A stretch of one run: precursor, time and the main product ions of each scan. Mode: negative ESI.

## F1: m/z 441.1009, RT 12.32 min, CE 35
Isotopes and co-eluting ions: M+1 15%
[
423.1264;0.051
343.1699;1.000
259.1186;0.061
]

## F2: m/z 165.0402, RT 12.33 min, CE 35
[
146.9508;0.662
128.9472;1.000
104.9763;0.163
100.9751;0.036
98.8961;0.036
84.9383;0.032
74.9819;0.253
]

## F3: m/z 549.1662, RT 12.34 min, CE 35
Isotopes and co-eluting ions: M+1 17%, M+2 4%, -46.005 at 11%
[
503.2582;1.000
]

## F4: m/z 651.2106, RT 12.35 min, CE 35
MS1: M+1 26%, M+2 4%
[
632.6409;0.035
604.8337;0.040
504.4714;0.041
503.2184;1.000
471.1447;0.065
343.2646;0.068
323.2782;0.122
]

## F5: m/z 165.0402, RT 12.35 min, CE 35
[
146.9244;0.583
128.9059;1.000
104.9842;0.122
100.9826;0.032
84.9141;0.034
74.8768;0.261
]

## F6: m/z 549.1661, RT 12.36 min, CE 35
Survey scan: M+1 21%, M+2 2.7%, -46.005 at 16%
[
503.2156;1.000
]

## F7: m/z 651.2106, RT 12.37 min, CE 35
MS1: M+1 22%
[
503.2734;1.000
]

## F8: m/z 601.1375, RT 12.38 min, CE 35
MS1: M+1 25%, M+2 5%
[
583.2570;0.165
503.2067;1.000
439.3187;0.115
259.1654;0.049
]

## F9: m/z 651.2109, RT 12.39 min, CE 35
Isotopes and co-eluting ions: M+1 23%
[
605.2178;0.044
503.2964;1.000
]

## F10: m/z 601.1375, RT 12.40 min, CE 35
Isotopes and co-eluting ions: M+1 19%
[
583.2454;0.215
503.2095;1.000
439.1293;0.142
259.0956;0.073
]

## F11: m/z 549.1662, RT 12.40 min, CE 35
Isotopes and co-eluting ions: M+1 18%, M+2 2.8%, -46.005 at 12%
[
504.3345;1.000
452.9948;0.047
385.1539;0.199
266.2062;0.083
208.1113;0.075
]

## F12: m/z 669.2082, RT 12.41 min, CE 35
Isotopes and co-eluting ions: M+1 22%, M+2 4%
[
651.5604;0.161
623.2326;0.595
566.9583;0.502
503.1390;1.000
]

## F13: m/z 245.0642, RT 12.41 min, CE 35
[
209.0674;0.346
170.9837;0.070
152.8862;1.000
118.8895;0.031
]

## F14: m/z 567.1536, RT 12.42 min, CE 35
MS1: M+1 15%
[
503.2574;1.000
423.2826;0.076
405.2003;0.094
325.0511;0.270
]

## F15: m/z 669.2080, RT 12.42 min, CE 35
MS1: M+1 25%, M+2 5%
[
579.0590;0.475
507.1437;0.186
503.2905;1.000
483.5692;0.163
431.4282;0.452
383.2126;0.214
325.2278;0.619
]

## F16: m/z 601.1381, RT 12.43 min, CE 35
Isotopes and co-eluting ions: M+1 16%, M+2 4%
[
583.1931;0.260
503.2358;1.000
439.1595;0.160
259.0684;0.058
]

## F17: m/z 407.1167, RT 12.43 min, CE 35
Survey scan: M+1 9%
[
343.2265;1.000
184.8186;0.076
]

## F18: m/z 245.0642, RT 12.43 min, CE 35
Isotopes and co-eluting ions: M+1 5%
[
209.0422;0.437
170.9089;0.082
153.0105;1.000
119.0036;0.072
]

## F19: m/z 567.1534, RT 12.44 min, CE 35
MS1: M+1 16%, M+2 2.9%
[
503.3048;1.000
405.0343;0.133
325.1099;0.187
]

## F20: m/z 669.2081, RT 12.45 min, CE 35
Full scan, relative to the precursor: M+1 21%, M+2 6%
[
623.2234;0.890
505.2487;0.427
503.1697;1.000
485.4573;0.323
461.3523;0.461
]

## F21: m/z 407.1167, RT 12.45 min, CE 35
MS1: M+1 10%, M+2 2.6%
[
353.4717;0.033
343.2282;1.000
]

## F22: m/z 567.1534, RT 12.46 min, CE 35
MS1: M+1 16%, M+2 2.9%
[
504.2648;1.000
503.2454;0.340
406.3276;0.046
326.1258;0.123
]

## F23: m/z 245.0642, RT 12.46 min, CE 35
[
208.9629;0.466
191.1275;0.031
180.9624;0.030
171.0344;0.043
152.9728;1.000
119.0567;0.087
]

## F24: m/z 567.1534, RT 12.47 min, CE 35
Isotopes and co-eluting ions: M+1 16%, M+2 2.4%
[
503.2170;1.000
405.1602;0.129
325.1066;0.074
]

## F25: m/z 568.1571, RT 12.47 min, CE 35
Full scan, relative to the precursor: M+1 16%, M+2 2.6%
[
504.2242;1.000
406.0886;0.057
]

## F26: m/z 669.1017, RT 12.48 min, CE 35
[
605.3474;1.000
567.2106;0.599
544.5615;0.322
506.9438;0.790
503.5173;0.729
325.0188;0.270
]

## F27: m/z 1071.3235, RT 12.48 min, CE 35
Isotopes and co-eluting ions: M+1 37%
[
1053.3472;0.353
684.4568;0.084
643.2462;1.000
]

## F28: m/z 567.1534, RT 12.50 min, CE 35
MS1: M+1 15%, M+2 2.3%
[
504.3339;1.000
503.3370;0.220
406.3109;0.043
405.0002;0.037
325.9918;0.031
]

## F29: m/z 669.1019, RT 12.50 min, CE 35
[
503.4207;1.000
485.5923;0.654
465.3397;0.909
442.9056;0.475
325.1850;0.830
]

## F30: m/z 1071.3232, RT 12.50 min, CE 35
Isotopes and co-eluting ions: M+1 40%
[
739.9654;1.000
]

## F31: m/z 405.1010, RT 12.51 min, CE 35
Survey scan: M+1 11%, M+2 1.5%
[
387.0829;0.687
341.0933;0.178
307.3055;0.224
267.0601;0.059
263.0014;1.000
256.9069;0.142
239.0750;0.178
222.8967;0.045
164.8336;0.323
]

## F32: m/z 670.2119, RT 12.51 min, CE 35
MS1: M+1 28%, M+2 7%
[
504.2651;0.780
486.5117;0.179
443.3616;1.000
]

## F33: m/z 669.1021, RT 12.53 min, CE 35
[
605.0735;0.963
567.0320;0.637
503.3502;0.385
485.0839;1.000
355.3945;0.384
340.8633;0.412
]

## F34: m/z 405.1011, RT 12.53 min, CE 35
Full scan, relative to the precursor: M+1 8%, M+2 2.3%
[
386.9433;0.063
341.3913;0.203
263.0813;0.270
256.9548;0.154
239.0830;0.306
220.9914;0.122
181.2128;0.498
178.8432;0.221
165.0761;1.000
]

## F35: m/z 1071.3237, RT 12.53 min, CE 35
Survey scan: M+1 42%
[
1016.8290;0.158
685.2848;1.000
]

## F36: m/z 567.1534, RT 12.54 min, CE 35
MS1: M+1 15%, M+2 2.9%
[
505.2576;1.000
504.4009;0.741
503.3337;0.137
407.3180;0.033
406.2012;0.069
389.2131;0.052
327.0535;0.072
]

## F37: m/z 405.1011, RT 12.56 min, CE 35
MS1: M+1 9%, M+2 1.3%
[
387.0159;0.604
335.1395;0.091
323.2903;0.165
322.1450;0.069
307.3350;0.211
262.7439;0.399
239.1819;1.000
236.9902;0.184
223.2101;0.626
221.0084;0.130
181.1195;0.131
178.9625;0.269
164.9594;0.915
]

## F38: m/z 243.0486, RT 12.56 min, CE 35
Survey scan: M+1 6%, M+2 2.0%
[
199.0017;0.234
196.1257;1.000
171.0249;0.210
164.9746;0.175
]

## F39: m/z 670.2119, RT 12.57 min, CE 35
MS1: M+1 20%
[
640.6846;1.000
]

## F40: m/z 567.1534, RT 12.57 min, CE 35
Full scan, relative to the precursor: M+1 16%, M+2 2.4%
[
505.2334;1.000
504.3318;0.385
503.2991;0.089
]

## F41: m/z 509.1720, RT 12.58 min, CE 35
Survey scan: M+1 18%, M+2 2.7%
[
165.0265;1.000
]

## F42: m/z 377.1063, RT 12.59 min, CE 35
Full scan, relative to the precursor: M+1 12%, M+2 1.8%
[
341.0520;1.000
322.9211;0.216
313.1702;0.257
281.3150;0.203
262.9985;0.960
257.1328;0.089
247.1520;0.180
227.1169;0.070
179.0569;0.597
166.0860;0.095
160.9487;0.139
]

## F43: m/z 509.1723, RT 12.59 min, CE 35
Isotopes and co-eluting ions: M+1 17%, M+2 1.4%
[
164.9564;1.000
]

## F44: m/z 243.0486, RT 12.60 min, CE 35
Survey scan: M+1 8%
[
225.0130;1.000
215.2034;0.466
196.0489;0.158
179.1379;0.175
152.8423;0.167
]

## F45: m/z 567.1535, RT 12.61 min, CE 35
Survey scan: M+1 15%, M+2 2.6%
[
505.3045;1.000
504.2724;0.326
503.2857;0.034
445.3059;0.041
327.1788;0.050
]

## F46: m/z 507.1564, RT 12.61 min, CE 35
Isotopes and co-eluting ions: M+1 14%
[
165.0334;1.000
]

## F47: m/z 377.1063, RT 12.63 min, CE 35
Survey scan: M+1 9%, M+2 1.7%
[
341.2447;0.659
333.2674;0.152
313.1781;0.434
262.7237;1.000
221.0762;0.094
197.1641;0.416
181.0700;0.196
179.0477;0.288
165.0675;0.742
161.1339;0.285
134.9882;0.075
]

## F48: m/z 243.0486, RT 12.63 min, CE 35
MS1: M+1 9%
[
212.8694;0.811
179.0697;1.000
167.0975;0.679
124.8925;0.446
]

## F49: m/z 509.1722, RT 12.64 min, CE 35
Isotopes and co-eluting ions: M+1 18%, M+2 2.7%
[
165.0045;1.000
]

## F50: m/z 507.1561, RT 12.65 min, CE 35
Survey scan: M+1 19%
[
417.2129;0.065
365.1262;0.037
321.1481;0.030
165.0389;1.000
]

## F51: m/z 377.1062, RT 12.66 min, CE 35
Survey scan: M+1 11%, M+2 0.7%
[
340.7029;0.512
317.3043;0.346
315.0695;0.060
313.3285;0.460
279.2577;0.077
262.7904;1.000
256.2312;0.088
250.8361;0.138
221.0094;0.359
179.0584;0.312
174.9077;0.177
165.0436;0.324
163.1866;0.157
161.1353;0.984
]

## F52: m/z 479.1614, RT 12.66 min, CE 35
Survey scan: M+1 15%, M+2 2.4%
[
165.0502;1.000
135.0434;0.069
]

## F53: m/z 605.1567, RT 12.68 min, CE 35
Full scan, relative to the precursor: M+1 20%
[
587.2548;0.465
543.3296;0.099
529.1984;0.194
511.2873;0.079
471.3406;0.069
457.2457;0.182
439.2536;0.087
429.2929;1.000
397.2354;0.068
379.1313;0.063
]

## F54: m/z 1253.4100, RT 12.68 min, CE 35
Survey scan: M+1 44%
[
737.0786;0.051
719.1011;0.057
677.2665;1.000
545.2258;0.490
455.1213;0.085
383.3334;0.036
]

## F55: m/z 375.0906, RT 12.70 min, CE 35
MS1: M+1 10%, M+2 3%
[
357.2817;0.339
339.2273;0.218
315.1511;0.119
311.0618;0.160
299.2104;0.208
270.8089;0.204
257.1620;0.186
239.2572;0.524
192.8401;0.302
165.1132;1.000
149.0185;0.258
135.1385;0.417
]

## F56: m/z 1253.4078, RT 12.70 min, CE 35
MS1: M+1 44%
[
736.9368;0.073
719.0675;0.070
677.2665;1.000
634.9026;0.033
545.2885;0.589
454.9828;0.102
]

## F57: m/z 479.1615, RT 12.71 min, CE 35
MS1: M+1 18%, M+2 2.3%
[
415.2754;0.036
165.0562;1.000
134.9854;0.056
]

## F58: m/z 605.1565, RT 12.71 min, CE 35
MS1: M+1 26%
[
587.3333;0.496
543.2269;0.119
529.2109;0.222
511.2733;0.087
471.3309;0.061
457.2250;0.152
439.2369;0.094
429.2451;1.000
397.2712;0.066
379.1965;0.043
]

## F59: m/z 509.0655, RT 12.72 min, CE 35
[
491.1634;0.035
444.9598;0.037
419.0248;0.056
166.8299;0.033
165.9430;0.032
164.9688;1.000
]

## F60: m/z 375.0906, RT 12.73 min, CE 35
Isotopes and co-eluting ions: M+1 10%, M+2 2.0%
[
356.2739;0.138
321.1190;0.122
311.1670;0.297
293.1329;0.085
276.9842;0.109
272.9211;0.068
250.9993;0.067
167.0739;0.063
165.0344;1.000
135.1207;0.115
]

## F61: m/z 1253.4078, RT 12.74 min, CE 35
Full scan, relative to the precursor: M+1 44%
[
737.0084;0.093
718.9290;0.088
677.2649;1.000
634.9080;0.059
545.2333;0.532
454.8825;0.099
383.2106;0.030
]

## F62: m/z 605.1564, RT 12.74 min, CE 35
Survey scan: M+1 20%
[
587.2387;0.494
543.3996;0.104
529.2470;0.198
511.2411;0.058
471.2303;0.040
457.2831;0.164
439.2230;0.134
429.2454;1.000
397.1464;0.060
379.2860;0.039
]

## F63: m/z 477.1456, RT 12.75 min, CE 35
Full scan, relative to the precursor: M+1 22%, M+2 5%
[
164.9565;1.000
134.9921;0.340
]

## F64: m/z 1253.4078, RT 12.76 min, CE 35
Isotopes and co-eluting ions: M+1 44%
[
736.9536;0.066
719.0753;0.048
678.2870;0.056
677.2316;1.000
634.8445;0.031
545.2380;0.417
454.9804;0.124
]

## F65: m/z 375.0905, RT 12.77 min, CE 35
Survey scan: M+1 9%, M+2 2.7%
[
311.2200;0.488
293.2510;0.053
277.1665;0.068
240.9648;0.057
220.7609;0.044
209.0506;0.033
207.1916;0.060
192.1798;0.194
184.9187;0.044
165.1367;1.000
134.8521;0.171
]

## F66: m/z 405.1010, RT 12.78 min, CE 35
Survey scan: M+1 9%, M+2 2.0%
[
344.0795;1.000
335.1980;0.789
308.2776;0.540
243.0508;0.321
]

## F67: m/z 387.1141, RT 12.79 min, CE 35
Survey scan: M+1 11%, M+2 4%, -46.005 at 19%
[
341.1918;1.000
]

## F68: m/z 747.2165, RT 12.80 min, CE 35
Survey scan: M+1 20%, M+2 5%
[
703.2207;1.000
645.1747;0.626
643.4201;0.834
610.8001;0.173
574.3395;0.208
569.3990;0.075
542.7471;0.071
420.9562;0.195
419.5005;0.261
405.1588;0.385
403.0885;0.210
285.1444;0.097
243.0554;0.384
]

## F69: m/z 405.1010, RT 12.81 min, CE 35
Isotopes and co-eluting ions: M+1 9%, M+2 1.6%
[
342.0965;1.000
]

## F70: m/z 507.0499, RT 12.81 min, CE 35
[
164.9644;1.000
]

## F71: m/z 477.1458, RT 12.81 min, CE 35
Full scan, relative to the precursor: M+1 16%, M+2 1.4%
[
165.0771;0.237
134.9891;1.000
]

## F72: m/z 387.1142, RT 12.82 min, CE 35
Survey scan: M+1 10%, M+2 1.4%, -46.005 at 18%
[
341.1375;1.000
]

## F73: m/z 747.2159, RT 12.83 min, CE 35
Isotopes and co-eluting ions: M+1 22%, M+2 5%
[
703.6312;1.000
339.0969;0.608
]

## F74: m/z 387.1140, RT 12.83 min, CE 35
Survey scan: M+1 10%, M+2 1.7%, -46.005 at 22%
[
341.1347;1.000
]

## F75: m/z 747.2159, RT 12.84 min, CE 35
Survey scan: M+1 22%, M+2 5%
[
730.4193;0.391
584.1378;0.068
466.3485;1.000
405.3297;0.064
389.8601;0.226
]

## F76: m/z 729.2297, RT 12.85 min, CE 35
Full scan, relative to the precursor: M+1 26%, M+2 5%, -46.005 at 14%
[
665.8240;0.112
665.2207;1.000
605.1134;0.189
587.3144;0.626
545.3177;0.229
485.0760;0.462
447.3828;0.116
443.2807;0.033
425.1866;0.042
383.1664;0.166
]

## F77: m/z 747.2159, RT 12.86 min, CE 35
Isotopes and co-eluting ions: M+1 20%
[
405.2173;1.000
323.3717;0.549
]

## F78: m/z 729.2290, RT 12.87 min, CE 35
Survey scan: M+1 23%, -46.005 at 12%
[
665.0615;0.362
605.2524;0.408
587.3846;1.000
585.4355;0.190
545.4500;0.367
443.3386;0.057
425.1796;0.597
340.7612;0.142
323.3788;0.414
261.1450;0.067
221.0638;0.255
]

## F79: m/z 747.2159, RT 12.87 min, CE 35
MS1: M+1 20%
[
703.2740;0.357
684.5784;1.000
]

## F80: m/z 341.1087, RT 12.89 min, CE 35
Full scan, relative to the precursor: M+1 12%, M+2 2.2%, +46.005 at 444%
[
178.8999;1.000
160.9677;0.174
149.0241;0.051
143.0508;0.186
130.9025;0.071
119.0285;0.117
113.0355;0.207
100.8755;0.065
]

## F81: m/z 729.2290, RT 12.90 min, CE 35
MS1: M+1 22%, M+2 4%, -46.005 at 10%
[
665.3203;1.000
]

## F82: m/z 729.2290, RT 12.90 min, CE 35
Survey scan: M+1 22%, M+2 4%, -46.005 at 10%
[
699.5133;0.521
696.0276;0.500
684.2115;0.289
665.4709;1.000
587.3682;0.648
444.1572;0.254
384.0331;0.613
]

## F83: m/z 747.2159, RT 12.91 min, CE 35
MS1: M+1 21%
[
449.9000;1.000
]

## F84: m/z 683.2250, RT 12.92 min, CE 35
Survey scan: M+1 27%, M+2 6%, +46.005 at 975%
[
341.1910;1.000
]

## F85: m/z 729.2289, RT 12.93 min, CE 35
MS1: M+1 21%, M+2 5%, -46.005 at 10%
[
695.6896;0.304
665.3464;1.000
604.8627;0.803
425.2923;0.719
385.4166;0.514
]

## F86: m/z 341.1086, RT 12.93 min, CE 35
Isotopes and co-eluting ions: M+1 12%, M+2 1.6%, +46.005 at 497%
[
178.9173;1.000
160.9362;0.137
149.0189;0.034
143.0253;0.173
130.9868;0.058
118.9691;0.115
113.0062;0.133
100.8645;0.042
]

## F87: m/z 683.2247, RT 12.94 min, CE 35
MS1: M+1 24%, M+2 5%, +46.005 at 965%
[
341.1524;1.000
]

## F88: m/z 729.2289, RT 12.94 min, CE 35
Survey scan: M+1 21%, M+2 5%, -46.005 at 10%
[
712.3163;1.000
666.4808;0.159
588.5032;0.205
]

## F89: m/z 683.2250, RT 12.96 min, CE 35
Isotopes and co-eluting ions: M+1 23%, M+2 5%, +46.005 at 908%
[
341.2285;1.000
]

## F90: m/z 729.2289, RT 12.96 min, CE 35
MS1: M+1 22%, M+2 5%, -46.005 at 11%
[
711.9199;1.000
304.7499;0.845
]

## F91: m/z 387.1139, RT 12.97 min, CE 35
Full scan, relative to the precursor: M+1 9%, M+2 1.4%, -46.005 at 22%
[
342.2857;1.000
341.4161;0.151
]

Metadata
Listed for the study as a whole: Petroselinum crispum, blank sample
Mass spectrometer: LTQ-FT (Thermo Fisher Scientific)
This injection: tissue: shoot; organism: Petroselinum crispum; treatment: cultivation shelf grown, 15N labeled; cultivar: Paramount
Study: LC-MS analysis of parsley
Accession: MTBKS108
